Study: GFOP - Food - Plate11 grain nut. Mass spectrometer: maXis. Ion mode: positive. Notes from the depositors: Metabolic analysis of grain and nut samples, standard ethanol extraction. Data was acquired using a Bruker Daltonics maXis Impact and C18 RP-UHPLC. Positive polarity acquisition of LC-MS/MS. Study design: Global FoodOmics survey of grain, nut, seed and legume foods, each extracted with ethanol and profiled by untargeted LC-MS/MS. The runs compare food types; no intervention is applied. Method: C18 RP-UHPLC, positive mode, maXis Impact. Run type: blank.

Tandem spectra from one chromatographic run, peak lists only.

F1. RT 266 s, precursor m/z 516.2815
[89.061 7]
[133.086 11]
[513.273 8]
[513.773 15]
[516.284 100]

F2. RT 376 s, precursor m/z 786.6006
[184.073 100]
[185.075 10]
[786.603 10]

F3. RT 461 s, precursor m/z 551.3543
[551.272 5]
[551.355 100]

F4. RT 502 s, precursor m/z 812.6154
[146.981 4]
[184.073 100]
[185.076 10]
[626.511 3]
[749.520 2]
[750.508 6]
[808.596 3]
[809.586 9]
[810.579 3]
[812.619 13]

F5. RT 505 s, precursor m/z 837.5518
[95.084 3]
[109.100 3]
[146.982 5]
[184.075 8]
[239.235 3]
[265.252 3]
[313.273 7]
[575.504 24]
[576.506 7]
[577.518 100]
[578.524 41]
[579.526 5]
[657.581 7]
[835.603 3]

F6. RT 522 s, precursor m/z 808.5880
[86.096 3]
[146.981 22]
[184.074 100]
[185.078 4]
[504.340 3]
[603.533 6]
[604.530 3]
[625.518 17]
[626.519 8]
[627.537 2]
[749.510 14]
[750.515 7]
[751.520 3]
[808.583 30]

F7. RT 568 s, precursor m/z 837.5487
[123.114 4]
[146.981 6]
[184.073 38]
[239.238 7]
[265.254 6]
[575.506 27]
[576.513 9]
[577.521 100]
[578.520 40]
[579.523 9]
[657.587 8]
[775.525 5]
[834.592 7]
[835.607 4]

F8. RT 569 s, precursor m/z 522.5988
[381.328 4]
[506.533 8]
[522.597 100]

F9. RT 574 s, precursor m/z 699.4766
[95.089 7]
[109.101 6]
[155.012 9]
[263.235 12]
[265.252 6]
[337.274 8]
[339.283 8]
[577.518 5]
[599.500 42]
[600.507 19]
[601.521 41]
[602.514 12]
[603.529 17]
[699.475 100]

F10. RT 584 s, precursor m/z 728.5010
[184.074 5]
[728.499 100]

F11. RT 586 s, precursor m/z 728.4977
[184.077 3]
[337.108 3]
[505.332 3]
[553.510 3]
[726.437 3]
[728.498 100]

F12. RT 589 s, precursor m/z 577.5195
[85.103 6]
[95.085 7]
[109.102 17]
[121.103 8]
[123.116 7]
[135.115 9]
[239.239 13]
[265.255 11]
[575.507 9]
[577.517 100]

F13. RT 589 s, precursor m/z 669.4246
[87.043 4]
[575.506 15]
[576.503 4]
[622.028 5]
[646.431 5]
[647.927 5]
[667.404 17]
[669.428 100]

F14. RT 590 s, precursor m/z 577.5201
[95.086 18]
[97.101 9]
[109.103 12]
[121.099 7]
[123.119 5]
[135.114 7]
[137.131 5]
[149.131 7]
[239.235 16]
[265.252 14]
[575.515 8]
[577.518 100]

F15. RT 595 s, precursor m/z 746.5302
[175.133 5]
[195.003 11]
[239.239 5]
[265.251 9]
[313.276 5]
[339.290 7]
[575.507 8]
[577.520 100]
[578.525 27]
[579.527 6]
[602.524 8]
[603.538 11]
[605.552 31]
[606.553 15]

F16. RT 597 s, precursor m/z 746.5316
[95.086 6]
[195.002 10]
[239.237 7]
[265.253 7]
[339.289 9]
[389.249 6]
[575.506 8]
[577.519 100]
[578.522 33]
[602.521 8]
[603.530 8]
[605.551 46]
[606.553 18]
[621.419 6]

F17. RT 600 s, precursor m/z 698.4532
[95.085 6]
[263.238 13]
[265.251 8]
[337.277 8]
[575.502 10]
[577.516 7]
[597.487 10]
[599.502 46]
[600.512 11]
[601.516 42]
[602.521 23]
[603.535 17]
[675.447 10]
[698.450 100]

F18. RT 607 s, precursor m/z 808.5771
[146.982 9]
[184.074 100]
[185.075 5]
[603.538 4]
[625.522 7]
[626.520 3]
[749.508 6]
[750.504 4]
[808.581 14]

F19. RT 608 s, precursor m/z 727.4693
[87.045 4]
[294.214 2]
[552.520 3]
[704.969 3]
[727.472 100]

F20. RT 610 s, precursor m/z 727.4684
[148.999 2]
[200.125 2]
[293.212 3]
[341.197 2]
[551.502 3]
[552.497 6]
[603.538 2]
[604.537 2]
[605.535 3]
[704.474 6]
[704.968 6]
[727.470 100]

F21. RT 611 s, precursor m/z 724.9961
[137.130 14]
[417.241 13]
[551.503 100]
[552.513 31]
[601.521 28]
[602.521 14]
[603.534 46]
[623.505 21]
[624.501 25]
[625.520 27]
[704.461 19]
[704.973 19]
[722.462 14]

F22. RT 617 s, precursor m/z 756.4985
[184.073 100]
[185.077 5]
[575.497 3]
[733.486 2]
[756.489 23]

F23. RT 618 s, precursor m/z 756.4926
[184.074 100]
[185.075 2]
[575.504 2]
[756.491 38]

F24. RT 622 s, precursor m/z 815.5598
[184.074 100]
[185.076 6]
[505.340 2]
[812.615 9]
[813.615 6]
[815.560 70]

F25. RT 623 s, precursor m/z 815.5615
[125.000 2]
[184.073 100]
[185.076 10]
[812.614 11]
[813.620 5]
[815.559 71]

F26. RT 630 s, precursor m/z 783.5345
[184.074 100]
[185.077 4]

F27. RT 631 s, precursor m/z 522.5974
[520.578 11]
[522.598 100]

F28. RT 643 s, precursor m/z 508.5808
[506.565 9]
[508.582 100]

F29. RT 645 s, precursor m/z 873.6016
[117.092 3]
[175.135 2]
[184.073 19]
[389.252 2]
[447.292 2]
[505.320 2]
[563.379 2]
[737.498 2]
[870.688 4]
[871.647 2]
[871.702 2]
[873.600 100]

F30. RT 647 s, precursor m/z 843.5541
[87.045 3]
[184.073 4]
[359.206 2]
[417.244 3]
[475.290 3]
[533.331 2]
[591.372 3]
[649.412 2]
[707.458 3]
[765.495 2]
[820.544 3]
[821.055 3]
[841.077 2]
[843.554 100]

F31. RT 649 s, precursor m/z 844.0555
[81.032 2]
[200.120 3]
[203.126 2]
[417.246 6]
[475.286 5]
[533.329 5]
[591.371 3]
[592.385 2]
[649.421 2]
[707.455 3]
[765.501 4]
[821.068 3]
[823.543 2]
[844.055 100]

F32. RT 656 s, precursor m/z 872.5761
[157.121 3]
[184.072 11]
[200.119 2]
[417.244 3]
[475.281 2]
[533.328 3]
[591.371 3]
[765.504 3]
[824.537 2]
[870.091 3]
[870.699 2]
[872.576 100]

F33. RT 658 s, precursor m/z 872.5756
[87.045 2]
[99.080 3]
[184.073 10]
[258.163 3]
[359.201 3]
[417.246 4]
[475.283 4]
[533.327 4]
[591.369 3]
[649.409 4]
[707.459 3]
[850.077 3]
[870.095 3]
[872.573 100]

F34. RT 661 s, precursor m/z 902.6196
[117.092 2]
[157.121 2]
[175.133 3]
[186.117 2]
[447.294 2]
[563.388 3]
[603.539 2]
[621.420 5]
[902.621 100]

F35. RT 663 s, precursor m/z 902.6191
[117.091 3]
[563.386 3]
[574.493 2]
[595.480 4]
[679.495 2]
[737.501 3]
[902.623 100]

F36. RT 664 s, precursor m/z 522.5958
[121.101 3]
[270.282 4]
[298.311 3]
[381.333 4]
[520.579 17]
[522.595 100]

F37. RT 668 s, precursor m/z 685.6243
[105.071 21]
[384.328 70]
[385.328 27]
[386.341 100]
[387.348 27]
[401.356 18]
[403.371 30]
[404.376 8]
[513.262 22]
[514.259 8]
[569.318 19]
[570.324 7]
[625.389 15]
[667.618 23]

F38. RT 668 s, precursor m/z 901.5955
[200.121 2]
[203.132 2]
[261.170 2]
[359.204 3]
[417.245 3]
[533.334 4]
[591.372 2]
[649.420 3]
[707.459 4]
[823.544 2]
[824.553 2]
[899.119 4]
[899.620 2]
[901.596 100]

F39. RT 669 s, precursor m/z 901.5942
[203.127 2]
[359.202 2]
[475.287 2]
[533.327 2]
[591.368 2]
[649.406 2]
[707.463 3]
[765.497 3]
[824.535 2]
[879.098 2]
[881.574 2]
[899.106 2]
[899.635 2]
[901.594 100]

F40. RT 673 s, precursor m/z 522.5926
[160.081 4]
[270.279 4]
[270.316 6]
[298.306 4]
[520.582 17]
[522.592 100]

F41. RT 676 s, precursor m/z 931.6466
[99.081 3]
[117.092 4]
[335.148 4]
[336.163 3]
[337.150 3]
[447.286 3]
[575.507 5]
[577.515 4]
[595.469 3]
[599.502 6]
[603.542 3]
[679.455 4]
[795.533 3]
[931.642 100]

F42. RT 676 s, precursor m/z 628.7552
[625.309 6]
[625.383 8]
[628.760 100]

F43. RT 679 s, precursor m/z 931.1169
[157.125 2]
[359.207 3]
[475.284 3]
[533.332 5]
[577.509 3]
[591.352 3]
[599.504 4]
[602.517 2]
[649.413 3]
[650.413 2]
[707.465 2]
[765.497 7]
[928.648 3]
[931.119 100]

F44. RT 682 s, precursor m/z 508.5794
[79.054 5]
[189.014 6]
[254.250 5]
[283.283 5]
[506.569 8]
[508.585 100]

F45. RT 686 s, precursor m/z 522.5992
[520.581 17]
[522.598 100]

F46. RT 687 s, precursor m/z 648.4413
[505.324 7]
[648.441 100]

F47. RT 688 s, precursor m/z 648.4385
[389.252 4]
[645.482 3]
[648.441 100]

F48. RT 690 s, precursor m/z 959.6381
[117.091 4]
[178.986 3]
[533.333 3]
[591.372 6]
[649.400 4]
[707.459 5]
[765.496 6]
[766.495 3]
[957.657 5]
[959.637 100]

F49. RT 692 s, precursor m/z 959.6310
[157.122 4]
[175.135 2]
[203.130 3]
[591.366 2]
[649.413 4]
[765.508 4]
[823.552 4]
[939.619 3]
[957.155 6]
[957.666 7]
[959.638 100]

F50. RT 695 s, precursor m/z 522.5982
[520.587 17]
[522.598 100]

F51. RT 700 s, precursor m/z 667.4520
[666.770 36]
[667.102 26]
[667.399 49]
[667.453 92]
[667.789 100]

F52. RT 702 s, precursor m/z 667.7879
[186.122 3]
[665.392 4]
[667.788 100]

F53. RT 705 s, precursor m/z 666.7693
[115.966 7]
[438.288 10]
[563.373 7]
[652.103 7]
[666.772 100]

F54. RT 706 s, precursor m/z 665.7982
[136.062 100]
[438.796 85]
[651.771 88]

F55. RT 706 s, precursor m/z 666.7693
[175.130 8]
[563.369 10]
[621.420 8]
[651.778 10]
[666.770 100]

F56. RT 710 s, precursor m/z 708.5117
[439.206 9]
[495.265 66]
[496.269 18]
[497.271 9]
[551.329 87]
[552.333 28]
[607.313 6]
[607.391 100]
[608.394 49]
[609.401 7]
[663.454 88]
[664.457 47]
[665.471 8]
[706.138 5]

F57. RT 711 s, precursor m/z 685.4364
[685.436 100]

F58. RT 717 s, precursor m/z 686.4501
[670.784 7]
[671.116 12]
[686.449 100]

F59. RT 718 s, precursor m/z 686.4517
[423.266 5]
[670.781 8]
[671.108 4]
[683.474 5]
[686.451 100]

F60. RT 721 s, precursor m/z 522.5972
[520.580 12]
[522.601 100]

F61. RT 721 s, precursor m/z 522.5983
[520.583 21]
[522.600 100]

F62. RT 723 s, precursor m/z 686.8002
[186.126 2]
[389.249 3]
[467.319 2]
[467.806 3]
[686.799 100]

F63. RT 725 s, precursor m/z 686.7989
[447.295 2]
[496.837 2]
[671.488 2]
[683.430 2]
[684.444 2]
[686.801 100]

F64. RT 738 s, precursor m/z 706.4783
[690.130 7]
[706.481 100]

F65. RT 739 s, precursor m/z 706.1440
[705.464 36]
[705.799 28]
[705.958 4]
[706.145 99]
[706.483 100]
